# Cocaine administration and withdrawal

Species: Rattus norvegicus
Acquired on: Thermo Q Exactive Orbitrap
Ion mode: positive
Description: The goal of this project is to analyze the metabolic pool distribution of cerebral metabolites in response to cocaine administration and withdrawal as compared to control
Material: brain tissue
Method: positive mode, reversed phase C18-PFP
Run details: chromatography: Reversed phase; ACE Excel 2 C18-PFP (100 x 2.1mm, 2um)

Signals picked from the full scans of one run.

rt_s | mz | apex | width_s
224 | 150.1 | 6.4e6 | 2
224 | 298.9 | 6.8e5 | 2
224 | 182.0 | 3.8e5 | 3
224 | 167.1 | 3.4e5 | 3
224 | 166.3 | 1.5e5 | 3
225 | 149.3 | 5.0e5 | 3
225 | 916.7 | 6.1e5 | 3
225 | 378.0 | 1.5e5 | 2
226 | 917.2 | 4.7e5 | 3
226 | 916.4 | 3.4e5 | 4
226 | 180.1 | 5.6e5 | 3
226 | 163.1 | 1.9e5 | 3
227 | 445.5 | 3.8e5 | 2
228 | 883.6 | 3.6e5 | 3
228 | 887.8 | 1.8e5 | 2
228 | 898.9 | 1.5e5 | 2
228 | 852.4 | 1.5e5 | 3
229 | 896.9 | 2.1e5 | 2
229 | 889.8 | 1.6e5 | 3
229 | 848.8 | 3.2e5 | 3
229 | 243.1 | 4.3e5 | 2
230 | 171.2 | 1.7e6 | 3
230 | 341.0 | 1.5e5 | 2
231 | 467.4 | 3.6e5 | 2
233 | 319.0 | 6.3e5 | 2
233 | 301.2 | 5.3e5 | 2
233 | 604.0 | 4.3e5 | 2
233 | 489.4 | 3.7e5 | 2
233 | 320.0 | 3.6e5 | 2
233 | 302.1 | 3.2e5 | 2
233 | 318.2 | 1.9e5 | 2
233 | 303.2 | 1.5e5 | 2
234 | 300.3 | 2.1e5 | 2
234 | 626.0 | 1.6e5 | 2
234 | 196.0 | 2.7e5 | 5
236 | 511.5 | 2.5e5 | 2
238 | 96.1 | 1.7e5 | 5
238 | 533.5 | 2.4e5 | 2
241 | 555.5 | 2.6e5 | 2
242 | 366.3 | 2.0e6 | 2
243 | 577.5 | 3.1e5 | 2
245 | 599.5 | 1.9e5 | 2
247 | 621.5 | 1.5e5 | 2
248 | 139.2 | 2.0e6 | 3
248 | 212.0 | 4.9e5 | 2
248 | 195.2 | 2.6e5 | 2
248 | 846.5 | 4.7e5 | 2
248 | 840.6 | 2.6e5 | 2
248 | 841.3 | 2.3e5 | 3
249 | 908.2 | 5.5e5 | 3
249 | 915.9 | 1.6e5 | 2
249 | 908.8 | 1.1e6 | 3
249 | 913.8 | 1.6e5 | 4
249 | 909.1 | 7.5e5 | 3
249 | 975.9 | 1.9e5 | 3
250 | 879.4 | 2.4e5 | 2
250 | 873.7 | 1.6e5 | 2
250 | 449.8 | 1.5e5 | 2
252 | 464.5 | 1.7e5 | 2
253 | 806.1 | 3.5e5 | 2
253 | 811.6 | 2.7e5 | 3
253 | 479.2 | 1.8e5 | 2
254 | 864.7 | 2.2e5 | 3
254 | 933.8 | 1.6e5 | 3
254 | 933.2 | 5.7e5 | 4
254 | 932.3 | 4.6e5 | 3
254 | 870.2 | 3.5e5 | 2
255 | 938.2 | 2.0e5 | 3
255 | 940.3 | 1.6e5 | 3
255 | 932.7 | 1.1e6 | 2
255 | 999.5 | 2.1e5 | 2
256 | 508.6 | 2.6e5 | 2
258 | 917.1 | 2.2e5 | 3
258 | 523.2 | 2.3e5 | 2
259 | 977.7 | 3.7e5 | 2
259 | 972.3 | 1.9e5 | 2
259 | 966.4 | 1.5e5 | 3
259 | 537.9 | 2.5e5 | 2
259 | 161.0 | 1.9e5 | 2
261 | 552.6 | 2.4e5 | 2
261 | 567.2 | 2.6e5 | 2
261 | 116.2 | 1.5e5 | 141
263 | 581.9 | 2.4e5 | 2
263 | 596.6 | 2.1e5 | 3
266 | 626.0 | 2.0e5 | 2
269 | 507.1 | 1.6e5 | 1
269 | 865.4 | 2.0e5 | 3
270 | 871.4 | 2.3e5 | 2
270 | 803.5 | 1.8e5 | 3
270 | 865.8 | 1.7e5 | 3
270 | 809.1 | 1.7e5 | 2
271 | 242.0 | 2.2e6 | 2
271 | 225.2 | 1.1e6 | 2
271 | 256.2 | 5.0e5 | 2
272 | 226.1 | 1.2e6 | 2
272 | 209.2 | 4.6e5 | 2
272 | 227.1 | 3.8e5 | 2
272 | 199.1 | 3.4e5 | 2
272 | 208.2 | 1.7e5 | 2
272 | 551.1 | 2.4e5 | 2
273 | 562.1 | 1.8e5 | 2
274 | 573.2 | 1.8e5 | 2
276 | 408.3 | 4.2e5 | 2
276 | 617.1 | 1.5e5 | 3
278 | 254.2 | 1.5e5 | 2
278 | 223.1 | 1.8e5 | 3
280 | 550.2 | 1.5e5 | 2
281 | 559.0 | 1.6e5 | 2
281 | 567.8 | 1.8e5 | 2
281 | 576.6 | 1.5e5 | 3
282 | 594.2 | 2.1e5 | 1
282 | 585.4 | 1.8e5 | 2
283 | 603.1 | 1.7e5 | 2
284 | 620.9 | 2.6e5 | 4
284 | 611.9 | 2.2e5 | 2
284 | 520.2 | 1.4e5 | 3
284 | 256.0 | 8.8e5 | 2
284 | 239.2 | 2.7e5 | 2
284 | 620.7 | 2.2e5 | 2
284 | 629.5 | 2.1e5 | 2
284 | 638.3 | 1.7e5 | 2
285 | 158.2 | 7.3e5 | 2
286 | 396.1 | 3.0e5 | 2
288 | 228.2 | 1.7e5 | 2
288 | 279.2 | 2.9e5 | 2
293 | 225.2 | 5.9e5 | 2
298 | 209.2 | 5.9e5 | 2
299 | 179.2 | 8.9e5 | 2
300 | 468.1 | 5.0e5 | 2
301 | 164.9 | 1.7e5 | 19
304 | 330.1 | 3.1e5 | 2
304 | 234.0 | 1.8e5 | 3
304 | 217.1 | 1.9e5 | 2
305 | 311.3 | 4.5e5 | 3
305 | 334.0 | 1.8e5 | 2
305 | 288.3 | 1.6e5 | 3
305 | 306.2 | 5.9e6 | 2
305 | 289.0 | 1.2e6 | 2
307 | 262.0 | 6.1e5 | 2
307 | 540.2 | 3.5e5 | 2
307 | 245.1 | 2.7e5 | 2
307 | 342.0 | 2.1e5 | 2
308 | 277.8 | 4.5e5 | 2
308 | 229.2 | 3.5e5 | 2
309 | 246.1 | 4.9e5 | 2
309 | 283.2 | 2.4e5 | 2
309 | 260.0 | 2.8e5 | 2
310 | 354.2 | 3.4e5 | 2
310 | 359.3 | 2.3e5 | 2
310 | 324.4 | 2.0e6 | 2
310 | 323.5 | 2.9e5 | 2
310 | 346.3 | 1.9e5 | 2
311 | 337.3 | 3.5e5 | 2
311 | 332.0 | 6.9e5 | 2
311 | 235.2 | 1.7e5 | 2
312 | 341.9 | 1.7e5 | 1
312 | 426.2 | 1.7e5 | 2
315 | 378.2 | 1.5e7 | 2
315 | 361.1 | 3.4e6 | 2
315 | 383.4 | 1.3e6 | 2
315 | 329.9 | 4.9e5 | 2
315 | 279.1 | 2.9e5 | 3
315 | 313.0 | 2.5e5 | 2
315 | 335.2 | 2.0e5 | 2
315 | 96.4 | 1.8e5 | 3
315 | 289.0 | 1.6e5 | 2
317 | 334.1 | 4.5e5 | 2
317 | 339.3 | 2.0e5 | 2
317 | 271.9 | 1.9e5 | 2
319 | 87.1 | 5.1e5 | 21
320 | 290.1 | 2.4e5 | 2
320 | 206.2 | 1.5e5 | 2
321 | 252.1 | 1.7e5 | 2
322 | 304.1 | 1.6e5 | 2
323 | 542.3 | 1.9e5 | 2
324 | 450.2 | 1.5e7 | 2
324 | 433.1 | 4.5e6 | 2
324 | 455.4 | 2.4e6 | 2
324 | 492.1 | 1.8e5 | 2
326 | 494.3 | 1.6e5 | 2
328 | 502.3 | 1.5e5 | 3
328 | 520.4 | 1.8e5 | 2
329 | 394.1 | 3.2e5 | 2
329 | 478.3 | 1.8e5 | 2
329 | 522.3 | 1.4e7 | 2
329 | 505.1 | 2.7e6 | 2
329 | 527.5 | 2.0e6 | 2
329 | 564.1 | 1.5e5 | 2
330 | 370.1 | 4.8e5 | 2
330 | 375.4 | 1.6e5 | 2
332 | 346.1 | 2.7e5 | 2
332 | 642.3 | 2.0e5 | 2
334 | 396.1 | 1.0e6 | 2
334 | 401.4 | 3.0e5 | 2
334 | 96.8 | 1.5e5 | 3
334 | 522.4 | 4.4e5 | 2
334 | 544.4 | 1.9e5 | 2
335 | 594.3 | 1.1e7 | 2
335 | 599.5 | 2.0e6 | 2
335 | 577.2 | 1.3e6 | 2
335 | 480.3 | 5.1e5 | 2
335 | 320.2 | 2.5e5 | 2
335 | 576.6 | 2.1e5 | 2
335 | 502.4 | 1.9e5 | 2
335 | 372.2 | 4.2e5 | 2
335 | 377.4 | 1.5e5 | 2
340 | 671.6 | 1.5e6 | 2
340 | 718.3 | 1.5e5 | 4
340 | 666.3 | 6.3e6 | 2
340 | 649.2 | 5.6e5 | 2
341 | 353.4 | 1.8e5 | 2
341 | 348.1 | 4.5e5 | 2
341 | 322.2 | 2.8e5 | 2
341 | 327.3 | 1.8e5 | 2
343 | 374.1 | 1.4e6 | 2
343 | 379.4 | 4.0e5 | 2
343 | 734.3 | 3.5e5 | 3
343 | 734.8 | 2.9e5 | 2
344 | 348.2 | 2.3e5 | 2
346 | 738.4 | 1.8e6 | 2
346 | 378.4 | 5.9e5 | 3
346 | 743.7 | 1.9e5 | 3
352 | 414.4 | 3.9e5 | 2
352 | 810.4 | 3.8e5 | 2
352 | 608.4 | 1.7e5 | 12
353 | 160.9 | 1.8e5 | 23
353 | 716.4 | 2.0e5 | 2
353 | 391.1 | 3.9e5 | 2
353 | 413.4 | 1.6e5 | 2
354 | 376.1 | 1.1e6 | 2
354 | 739.3 | 6.2e5 | 4
354 | 381.4 | 2.8e5 | 3
354 | 388.0 | 2.7e5 | 3
354 | 375.5 | 2.2e5 | 2
355 | 738.8 | 3.7e5 | 2
358 | 417.4 | 3.3e5 | 4
359 | 807.0 | 4.4e6 | 2
359 | 810.2 | 1.2e6 | 3
359 | 454.0 | 2.9e5 | 4
359 | 805.3 | 2.5e7 | 3
359 | 395.1 | 1.1e7 | 2
359 | 811.0 | 4.6e6 | 3
359 | 625.2 | 4.0e6 | 3
359 | 819.2 | 8.4e5 | 2
359 | 803.3 | 4.4e5 | 3
359 | 264.9 | 2.8e5 | 2
359 | 412.8 | 2.5e5 | 2
359 | 153.2 | 2.5e5 | 2
359 | 619.5 | 2.3e5 | 2
359 | 185.1 | 2.2e5 | 3
359 | 687.2 | 1.6e5 | 3
359 | 604.2 | 1.6e5 | 3
359 | 495.6 | 1.5e5 | 3
360 | 623.4 | 6.2e6 | 2
360 | 624.5 | 5.7e6 | 2
360 | 896.8 | 6.1e5 | 2
360 | 898.8 | 4.2e5 | 2
360 | 620.6 | 4.0e5 | 2
360 | 426.4 | 3.7e5 | 2
360 | 688.1 | 3.3e5 | 2
360 | 901.0 | 2.5e5 | 2
360 | 817.5 | 1.9e5 | 2
360 | 411.9 | 5.5e5 | 1
360 | 503.2 | 4.3e5 | 3
360 | 819.5 | 4.2e5 | 3
360 | 689.9 | 2.7e5 | 2
360 | 505.2 | 2.5e5 | 3
360 | 692.3 | 2.5e5 | 2
360 | 507.3 | 2.3e5 | 2
360 | 691.3 | 1.8e5 | 2
360 | 427.4 | 1.8e5 | 3
360 | 688.8 | 1.5e5 | 3
361 | 173.0 | 8.7e5 | 3
361 | 174.9 | 5.4e5 | 2
361 | 326.7 | 3.5e5 | 2
361 | 328.8 | 3.3e5 | 2
361 | 177.0 | 3.2e5 | 2
361 | 330.8 | 3.0e5 | 2
361 | 256.8 | 1.9e5 | 2
361 | 332.7 | 1.5e5 | 3
361 | 204.7 | 6.3e5 | 2
361 | 206.6 | 3.5e5 | 3
361 | 208.7 | 2.3e5 | 2
361 | 161.0 | 1.7e5 | 2
365 | 282.7 | 1.7e5 | 6
368 | 608.3 | 2.0e5 | 14
374 | 282.6 | 1.9e5 | 9
374 | 186.9 | 1.6e5 | 10
376 | 87.2 | 4.0e5 | 12
376 | 153.0 | 1.9e5 | 5
376 | 180.3 | 1.8e5 | 14
376 | 181.0 | 4.3e5 | 14
376 | 139.1 | 2.7e5 | 6
376 | 198.9 | 1.7e5 | 10
377 | 125.1 | 2.3e5 | 13
378 | 181.9 | 2.5e5 | 7
379 | 145.1 | 5.2e5 | 9
379 | 195.8 | 1.1e6 | 10
380 | 195.2 | 2.4e5 | 15
381 | 96.8 | 6.0e5 | 8
